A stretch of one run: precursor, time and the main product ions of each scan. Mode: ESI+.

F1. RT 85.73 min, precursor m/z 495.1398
mz <- c(259.0537, 439.2724, 477.4224, 435.3733, 476.4576, 412.9349, 437.3319, 383.2860, 478.5032, 434.7019, 459.3795, 407.0594, 453.2279, 413.6679)
intensity <- c(100, 75, 22, 7, 7, 5, 4, 4, 3, 3, 3, 2, 2, 2)

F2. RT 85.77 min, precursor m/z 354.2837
mz <- c(102.9599, 175.0213, 337.2186, 336.2917, 294.1620, 296.2128, 312.2253, 266.8841, 319.2448, 297.1322, 318.2326)
intensity <- c(100, 52, 25, 22, 5, 4, 3, 3, 2, 2, 2)

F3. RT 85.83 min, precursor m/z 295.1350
mz <- c(277.1973, 237.1437, 235.1851, 278.1438, 179.0869, 249.2910, 177.1252, 207.1727, 259.2713, 253.1385, 181.1950, 221.2010, 123.0545, 252.1644, 267.0385, 139.0838, 193.1695, 239.2301, 225.1642, 108.9724, 135.0196, 236.0510, 234.1289, 125.1162, 189.2438, 208.9192, 223.1786, 137.0277, 251.1406, 171.1405, 97.1180, 153.2027, 214.2210, 175.1885, 213.1988, 180.1673)
intensity <- c(100, 33, 18, 15, 11, 11, 10, 9, 8, 8, 8, 6, 6, 5, 5, 5, 5, 5, 4, 4, 4, 4, 3, 3, 3, 3, 3, 3, 3, 3, 3, 3, 3, 2, 2, 2)

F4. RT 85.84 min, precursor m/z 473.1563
mz <- c(417.2190, 195.0363, 237.0830, 361.1578, 103.0751, 104.9922, 296.9429, 116.9681, 195.0992, 415.1042, 267.1221, 464.8413, 305.0975, 333.9781, 325.1653, 320.9660, 121.0750, 285.1272, 92.0183, 359.7435, 179.1936)
intensity <- c(100, 70, 42, 30, 13, 13, 7, 5, 5, 4, 4, 4, 4, 3, 3, 3, 3, 3, 3, 3, 3)

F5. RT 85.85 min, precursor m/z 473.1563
mz <- c(237.0024, 417.2119, 455.4309, 454.3488, 413.1728, 195.0264, 415.1859, 437.2422, 388.2246, 391.1609, 456.3830, 412.4605, 431.4266, 429.3626, 385.2680, 291.0997, 444.0125, 399.2654, 345.2065, 414.2407, 325.2147, 390.3321, 453.0224, 416.1499, 314.3665, 329.2220, 355.2376, 389.1754, 367.2693, 245.0470)
intensity <- c(100, 90, 33, 14, 12, 11, 10, 8, 6, 6, 5, 4, 3, 3, 3, 3, 3, 3, 3, 3, 3, 3, 2, 2, 2, 2, 2, 2, 2, 2)

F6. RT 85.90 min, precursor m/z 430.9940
mz <- c(98.9839, 311.2943, 104.9921, 208.9532, 210.9503, 343.0149, 312.2976, 320.9181, 361.0274, 342.0206, 186.9951, 318.9200, 341.0211, 149.0450, 360.0295, 316.9225, 116.1299, 280.8712, 223.1257, 403.7390)
intensity <- c(100, 72, 62, 50, 22, 14, 10, 9, 8, 6, 5, 4, 4, 4, 3, 3, 3, 3, 3, 2)

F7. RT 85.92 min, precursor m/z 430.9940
mz <- c(311.3447, 320.9077, 413.2963, 318.9404, 371.2941, 343.0619, 349.1127, 412.3461, 312.3881, 373.2857, 237.1026, 345.3889, 414.2656, 104.8796, 369.4230, 285.2024, 389.3765, 208.9642, 385.4159, 346.2562, 342.1065, 370.3797, 341.1503, 388.4020, 269.0793, 387.4157, 347.3091, 210.9413, 293.2387, 298.1552, 422.2357, 361.2086, 267.1910, 123.0526, 421.3823, 259.1084)
intensity <- c(100, 65, 64, 39, 29, 26, 24, 21, 21, 20, 16, 10, 10, 10, 9, 7, 7, 7, 7, 7, 7, 7, 6, 5, 5, 5, 5, 4, 4, 4, 4, 4, 4, 3, 3, 3)

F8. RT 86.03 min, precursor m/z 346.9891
mz <- c(329.2283, 287.1252, 265.0326, 186.9978, 289.0968, 259.1912, 303.0627, 302.3134, 305.1930, 290.2938, 273.2520, 262.1170, 291.2128, 235.1722, 203.1167, 285.2015, 258.3217, 247.1779, 330.2397, 301.3011, 311.1548, 193.0546, 123.0554, 163.1838, 286.2717, 261.0812, 205.0560, 167.1746, 243.0657, 319.2216, 191.2117, 166.1020, 274.1081, 241.2160, 237.0975, 207.2052)
intensity <- c(100, 44, 28, 25, 24, 20, 19, 19, 17, 15, 14, 13, 12, 10, 10, 9, 9, 8, 8, 8, 8, 8, 8, 7, 7, 6, 6, 6, 6, 6, 5, 5, 5, 5, 4, 4)

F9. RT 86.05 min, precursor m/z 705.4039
mz <- c(259.0648, 469.3286, 184.0734, 579.3598)
intensity <- c(100, 29, 28, 7)

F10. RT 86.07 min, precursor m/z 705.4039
mz <- c(469.4049, 259.0408, 579.4433, 687.8074, 645.5365, 686.8638, 647.5088, 184.1216, 620.3023, 646.5114, 659.6825, 623.3508, 463.4807, 688.7818, 669.7539, 621.2010, 575.2609, 644.8007, 617.7416, 531.5493, 453.3368, 564.6570, 477.4473, 601.2241, 599.0400, 631.8079, 517.5981, 628.0864, 559.6236, 603.6641)
intensity <- c(100, 61, 25, 24, 15, 10, 8, 8, 8, 4, 4, 4, 4, 4, 3, 3, 3, 3, 3, 3, 3, 3, 3, 2, 2, 2, 2, 2, 2, 2)

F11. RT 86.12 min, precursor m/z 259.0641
mz <- c(217.0469, 241.1770, 156.8811, 199.1433, 176.9935, 240.2698, 214.9322, 201.0822, 242.2026, 156.1092, 203.1590, 215.9192, 198.0952, 185.1388, 205.0393, 138.1347, 182.9276, 211.1100, 97.0750, 184.1381, 147.0477, 190.0381, 170.2022, 223.1051, 213.2299, 171.1910, 230.2075, 137.1673, 187.0968, 123.0057, 114.9024, 149.1730, 120.9886, 90.0307, 145.1606, 135.1537)
intensity <- c(100, 62, 32, 25, 17, 17, 15, 15, 15, 8, 8, 7, 7, 6, 6, 6, 5, 5, 5, 4, 4, 3, 3, 3, 3, 3, 3, 3, 3, 3, 3, 3, 2, 2, 2, 2)

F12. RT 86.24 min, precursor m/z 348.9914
mz <- c(331.3295, 289.1790, 267.0908, 291.1412, 313.3140, 285.2842, 261.2353, 307.0334, 187.0442, 303.3680, 332.1534, 305.2848, 290.1664, 288.1742, 247.2158, 251.2771, 193.1278, 264.0776, 195.1828, 207.1563, 263.1761, 249.2228, 275.2535, 277.2958, 205.2559, 292.1892, 306.1081, 237.2202, 238.1018, 122.9829, 242.9856, 265.2816, 260.1484, 121.0553, 232.0464, 167.0095)
intensity <- c(100, 51, 34, 19, 17, 11, 11, 10, 10, 9, 9, 9, 8, 8, 8, 8, 8, 7, 7, 7, 7, 5, 5, 5, 5, 4, 4, 4, 4, 4, 4, 4, 4, 4, 4, 3)

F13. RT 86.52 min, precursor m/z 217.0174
mz <- c(157.0380, 199.0935, 173.0680, 155.0216, 115.0689, 175.0975, 111.0220, 176.0039, 147.1117, 114.0944, 59.0423, 156.1292, 174.0689, 157.9425, 161.0537, 130.0022, 128.9875, 72.0949, 189.1104, 143.0781)
intensity <- c(100, 47, 42, 32, 14, 11, 11, 9, 7, 7, 6, 6, 5, 4, 3, 3, 3, 2, 2, 2)

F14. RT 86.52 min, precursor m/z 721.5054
mz <- c(184.0732, 185.0768, 400.9950, 341.8348, 535.2602, 294.2553, 658.6802, 409.1757, 97.1088, 107.9330, 172.8348)
intensity <- c(100, 12, 6, 4, 4, 4, 4, 3, 3, 3, 3)

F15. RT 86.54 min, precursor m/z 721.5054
mz <- c(703.7459, 661.6091, 184.0165, 704.7712, 702.8375, 636.3799, 662.6393, 639.5319, 663.4985, 597.5830, 539.3491, 660.7402, 637.3029, 533.4061, 685.9330, 659.6884, 469.3563, 628.0671, 485.4456, 676.9055, 633.1909, 437.1768, 463.4615, 505.4702, 647.3494, 532.5330, 603.5193, 640.4083, 684.8837, 483.3505, 599.4572, 507.4210, 438.2000, 475.3369, 531.3599, 309.2525)
intensity <- c(100, 49, 33, 31, 25, 22, 20, 20, 16, 15, 15, 14, 14, 14, 14, 13, 10, 8, 7, 7, 7, 7, 7, 7, 7, 7, 7, 7, 6, 6, 6, 6, 6, 6, 6, 6)

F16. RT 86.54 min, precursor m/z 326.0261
mz <- c(266.9865, 224.9789, 223.9947, 267.0108, 98.9838, 266.0057, 249.9744, 233.0364, 267.9928, 163.0342, 174.9925, 216.9889, 153.0704, 251.0470, 229.1007, 253.1398, 133.0860, 245.1487, 197.0784)
intensity <- c(100, 56, 26, 22, 16, 15, 12, 9, 6, 6, 4, 3, 3, 3, 3, 2, 2, 2, 2)

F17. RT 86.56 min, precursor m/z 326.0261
mz <- c(266.9769, 250.9513, 309.2068, 244.9832, 310.1974, 308.2476, 285.1576, 197.0883, 123.0010, 291.1162, 133.0276, 269.0330, 249.1274, 221.1365, 268.1468, 177.0446, 266.0423, 136.9556, 253.0817, 182.9766, 280.3012, 162.9669, 281.2111, 195.0993, 175.0295, 279.2429, 239.1293, 179.0884, 164.0658, 283.1662, 271.0540, 292.0885, 141.0452, 112.9906, 223.0634, 284.1089)
intensity <- c(100, 47, 31, 17, 13, 12, 12, 10, 10, 8, 8, 7, 6, 6, 5, 5, 5, 5, 5, 5, 4, 4, 4, 4, 4, 4, 4, 3, 3, 3, 3, 3, 3, 2, 2, 2)

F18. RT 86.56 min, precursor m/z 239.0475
mz <- c(196.0395, 179.0270, 195.0361, 197.0407, 116.9679, 138.0004, 117.9712, 180.9949, 162.0006, 182.1542, 134.9784, 221.2022, 156.0109, 222.1856)
intensity <- c(100, 48, 42, 41, 38, 28, 19, 19, 12, 8, 3, 2, 2, 2)

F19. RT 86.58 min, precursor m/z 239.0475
mz <- c(196.0189, 178.9415, 194.9912, 197.0298, 221.1649, 182.1409, 222.1871, 133.0485, 181.1639, 193.0755, 138.1421, 203.1832, 164.1378, 139.0872, 180.0940, 220.2301, 124.0551, 137.0862, 123.1053)
intensity <- c(100, 77, 56, 44, 32, 8, 7, 6, 5, 4, 3, 3, 3, 3, 3, 3, 3, 2, 2)

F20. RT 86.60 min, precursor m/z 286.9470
mz <- c(104.9279, 269.2318, 204.9529, 229.0845, 268.1971, 227.1753, 270.0663, 245.1656, 244.2022, 177.1835, 203.0979, 226.0993, 213.1861, 251.2756, 141.0269, 210.2298, 243.3016, 233.0801, 183.0314, 240.2005, 241.2475, 230.1725, 191.1512, 212.1855, 259.2220, 195.1248, 215.1654)
intensity <- c(100, 29, 18, 18, 17, 17, 10, 8, 7, 5, 5, 5, 4, 4, 3, 3, 3, 3, 3, 3, 3, 3, 3, 3, 2, 2, 2)

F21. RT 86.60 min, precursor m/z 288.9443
mz <- c(104.9921, 106.0860, 227.2006, 172.9716, 174.9146, 229.0330, 228.2053, 206.9533)
intensity <- c(100, 35, 15, 11, 7, 3, 3, 2)

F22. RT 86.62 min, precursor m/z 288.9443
mz <- c(106.0451, 104.9458, 271.2671, 227.1736, 229.0995, 88.0626, 270.1766, 245.0117, 247.1094, 231.1054, 272.1705, 246.1363, 225.2344, 228.2045, 230.2140, 175.2117, 201.1394, 160.9937, 149.1012, 107.0623, 205.2350, 177.1366, 253.2520, 252.1547, 204.2161, 193.1883, 137.0812, 207.0610, 261.1683, 215.1180, 279.9115, 248.1732, 243.2380, 213.0633, 187.0727, 151.1851)
intensity <- c(100, 89, 66, 54, 34, 31, 23, 19, 18, 17, 16, 13, 11, 10, 10, 8, 8, 7, 6, 5, 5, 5, 5, 4, 4, 4, 3, 3, 3, 3, 3, 3, 3, 2, 2, 2)

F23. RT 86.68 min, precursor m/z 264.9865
mz <- c(222.9767, 264.9869, 223.9782, 221.9927, 224.9793, 241.9878)
intensity <- c(100, 83, 35, 6, 6, 2)

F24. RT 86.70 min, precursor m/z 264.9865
mz <- c(247.1546, 205.1405, 246.2523, 223.1156, 229.1754, 176.9485, 207.1301, 163.0708, 137.0699, 221.1013, 149.0275, 219.1580, 237.1820, 111.0814, 104.9429, 82.9912, 193.1752, 97.0723, 179.1583, 222.2666, 248.1564, 208.0913, 108.9912, 151.1147, 191.2269, 165.1732, 206.1449, 181.0948, 138.9887, 121.0958, 80.9959, 153.0528, 127.0174, 169.0870, 202.2375, 125.0364)
intensity <- c(100, 22, 15, 12, 11, 10, 10, 9, 8, 8, 8, 8, 8, 7, 6, 6, 6, 6, 5, 5, 5, 5, 5, 5, 4, 4, 4, 4, 3, 3, 3, 3, 3, 3, 3, 3)

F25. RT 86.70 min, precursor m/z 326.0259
mz <- c(266.9893, 266.0058, 224.9789, 223.9782, 222.9942, 265.0046)
intensity <- c(100, 41, 33, 8, 3, 3)

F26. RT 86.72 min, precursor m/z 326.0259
mz <- c(266.0803, 308.2104, 307.2137, 267.1265, 265.1657, 309.2860, 284.2258, 290.3001, 268.2154, 244.0801, 194.2182, 291.2353, 251.1923, 280.2473, 181.1501, 289.3211, 233.1983, 137.0866, 193.1125, 279.2519, 283.2508, 263.2310, 220.0649, 209.0883, 109.1256, 237.1596, 221.1292, 241.0791, 222.0970, 123.1273, 281.2626, 226.1609, 225.1604, 97.1364, 223.2592, 282.1498)
intensity <- c(100, 64, 42, 36, 29, 20, 10, 9, 9, 8, 7, 7, 7, 7, 7, 7, 6, 5, 5, 5, 5, 5, 5, 4, 4, 4, 4, 4, 4, 4, 3, 3, 3, 3, 3, 3)

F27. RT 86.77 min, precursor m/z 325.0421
mz <- c(307.2658, 265.0569, 306.3203, 267.1696, 265.9678, 283.2245, 181.0051, 237.0470, 264.1955, 289.3437, 243.2282, 251.1921, 193.0708, 233.2605, 308.2995, 263.3313, 279.2988, 195.1206, 137.0412, 281.0609, 211.1522, 179.1113, 261.2374, 252.3187, 247.1752, 268.2116, 282.2827, 197.1889, 207.2639, 297.3012, 95.1237, 209.2313, 151.1375, 253.2618, 239.1848, 123.1041)
intensity <- c(100, 91, 38, 35, 17, 15, 13, 11, 11, 10, 10, 9, 8, 7, 7, 6, 6, 6, 5, 5, 5, 4, 4, 4, 4, 4, 4, 4, 4, 4, 4, 3, 3, 3, 3, 3)

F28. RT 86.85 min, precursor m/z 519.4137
mz <- c(501.5089, 459.3032, 461.3759, 433.9931, 502.4874, 437.2092, 483.4580, 445.3345, 435.1478, 460.3194, 475.3201, 457.3581, 309.3107, 431.5251, 510.3033, 476.6914, 371.1993, 263.1836, 375.3367, 311.2743, 403.2291, 357.2494, 473.7198, 313.2692, 453.2827, 487.3543, 255.0718, 477.4162, 413.1228, 416.2243, 462.2455, 181.1083, 337.2651, 325.1791, 333.2349, 295.1512)
intensity <- c(100, 51, 27, 22, 17, 14, 14, 13, 10, 10, 9, 9, 8, 7, 7, 7, 7, 6, 6, 6, 5, 5, 5, 5, 5, 5, 4, 4, 4, 4, 4, 4, 4, 3, 3, 3)

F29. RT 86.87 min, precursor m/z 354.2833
mz <- c(102.9459, 175.0213, 337.2356, 336.2552, 294.1299, 267.0758, 295.1003, 269.0029, 296.2242, 285.0779, 297.1725, 271.7745, 312.2163, 318.2606)
intensity <- c(100, 46, 32, 20, 5, 5, 3, 3, 2, 2, 2, 2, 2, 2)

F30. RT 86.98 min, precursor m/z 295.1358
mz <- c(277.1671, 237.0746, 235.1319, 221.1849, 207.0079, 259.2011, 253.2422, 278.2169, 123.0452, 177.1512, 267.2508, 231.2169, 193.2227, 276.2387, 249.1852, 219.1295, 225.1081, 252.2920, 189.0585, 179.0811, 191.2450, 139.1442, 165.1025, 209.2506, 236.0958, 211.1553, 213.0877, 107.0912, 238.2702, 260.0267, 159.1128, 181.0763, 137.1206, 149.1544, 157.1146, 195.1135)
intensity <- c(100, 33, 31, 15, 13, 13, 11, 9, 9, 8, 8, 8, 7, 7, 6, 6, 6, 6, 6, 5, 5, 5, 5, 5, 5, 5, 4, 4, 4, 4, 4, 4, 4, 4, 4, 4)

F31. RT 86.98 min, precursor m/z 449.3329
mz <- c(179.0269, 149.0233, 266.9861, 95.0858, 150.0268, 104.9923, 431.3521, 109.1022, 367.3126, 224.9760, 125.0910, 155.1849, 250.7416)
intensity <- c(100, 89, 54, 43, 40, 39, 39, 38, 37, 36, 33, 32, 31)

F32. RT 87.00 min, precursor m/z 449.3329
mz <- c(431.3740, 389.1891, 391.2186, 291.2336, 432.4338, 141.0937, 290.2112, 142.1254, 309.2740, 367.2001, 308.2763, 85.0833, 361.3090, 433.2332, 375.3364, 387.3581, 99.1330, 405.4023, 407.2628, 364.2022, 390.0136, 393.4247, 347.2397, 365.1749, 86.1064, 339.1005, 349.3307, 295.2919, 179.1119, 333.3028, 269.1338, 368.3097, 343.2947, 335.2880, 406.3372, 443.3788)
intensity <- c(100, 39, 24, 23, 21, 19, 19, 17, 16, 16, 12, 12, 11, 10, 9, 9, 9, 6, 6, 6, 5, 5, 5, 5, 4, 4, 4, 4, 4, 4, 4, 4, 3, 3, 3, 3)

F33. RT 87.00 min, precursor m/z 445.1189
mz <- c(341.0175, 359.0288, 149.0446, 253.1401, 195.0984, 371.2059, 259.0649, 313.1625, 147.0649, 181.0829, 225.0419, 313.1948, 183.0606, 427.8828, 133.0858, 141.0300, 351.8994, 220.9891, 175.8793, 147.0415, 315.2666)
intensity <- c(100, 82, 24, 24, 23, 21, 15, 14, 14, 12, 11, 11, 9, 9, 8, 7, 7, 6, 6, 6, 6)

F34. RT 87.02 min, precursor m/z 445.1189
mz <- c(429.0522, 427.3643, 385.1644, 436.8776, 387.2996, 426.4751, 341.0782, 195.0166, 371.2436, 311.1992, 360.0367, 403.1918, 259.0812, 363.0892, 307.2574, 313.2289, 436.1489, 369.3352, 287.1673, 409.3184, 358.8665)
intensity <- c(100, 19, 14, 12, 7, 5, 5, 4, 4, 4, 4, 3, 3, 3, 3, 3, 3, 2, 2, 2, 2)

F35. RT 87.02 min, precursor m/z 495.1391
mz <- c(259.0647, 439.2029, 383.1404, 327.0776, 217.0177)
intensity <- c(100, 63, 36, 10, 3)

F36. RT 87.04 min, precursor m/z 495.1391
mz <- c(259.0423, 439.2489, 477.4928, 476.4381, 435.3508, 413.3616, 437.3384, 383.2608, 436.4777, 409.9067, 478.5428, 459.4755)
intensity <- c(100, 81, 26, 10, 9, 8, 5, 4, 4, 4, 3, 3)

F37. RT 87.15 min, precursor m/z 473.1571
mz <- c(417.2189, 195.0361, 237.0829, 361.1574, 104.9922, 103.0752, 195.1024, 274.9307, 296.9436, 149.1326, 465.2039, 445.2892, 94.9697, 112.0822, 373.6749, 353.4262, 218.8696, 246.9923, 156.8965)
intensity <- c(100, 73, 54, 28, 15, 14, 4, 4, 4, 4, 3, 3, 3, 3, 3, 3, 3, 3, 3)

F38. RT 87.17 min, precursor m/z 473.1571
mz <- c(237.0694, 417.2924, 455.3982, 413.2545, 415.2362, 391.0904, 456.3976, 454.4142, 195.0933, 388.0860, 361.3079, 412.4033, 385.3108, 437.4092, 411.4221, 399.3304, 427.4405, 431.3438, 287.1580, 414.2899, 416.2757, 430.6673, 355.3085, 333.2071, 384.3707, 285.2111, 429.3381, 255.0507, 328.3367, 311.2093, 315.1716, 325.3785, 267.1835)
intensity <- c(100, 79, 32, 14, 13, 11, 11, 9, 8, 7, 6, 6, 6, 5, 5, 4, 4, 4, 4, 4, 3, 3, 3, 3, 3, 2, 2, 2, 2, 2, 2, 2, 2)

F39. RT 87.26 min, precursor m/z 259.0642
mz <- c(216.9792, 241.1128, 156.9452, 242.1029, 201.0822, 218.0560, 177.0664, 184.9315, 199.1155, 215.1662, 173.9914, 216.0682, 202.9645, 198.0575, 223.0263, 231.1260, 169.1580, 189.1109, 175.1465, 153.1688, 148.1420, 167.1599, 138.0712, 210.9796, 229.2485, 114.9499, 149.0297, 200.0162, 120.9136, 224.0887, 214.1870)
intensity <- c(100, 59, 34, 22, 13, 11, 9, 9, 9, 8, 7, 7, 7, 7, 6, 6, 6, 5, 4, 4, 4, 4, 3, 3, 3, 3, 3, 2, 2, 2, 2)

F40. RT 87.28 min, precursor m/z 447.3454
mz <- c(289.0618, 141.0407, 307.1703, 85.0435, 99.0410, 148.9555, 429.3546, 431.1873, 387.1783, 287.2689)
intensity <- c(100, 84, 37, 28, 22, 12, 8, 5, 3, 2)

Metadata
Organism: Homo sapiens
Mass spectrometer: LTQ Orbitrap Velos
Run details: treatment: icMERS-CoV infection; time: 0 hours; material: Calu-3 2B4 cells; method: lipidomics, positive mode
Dataset: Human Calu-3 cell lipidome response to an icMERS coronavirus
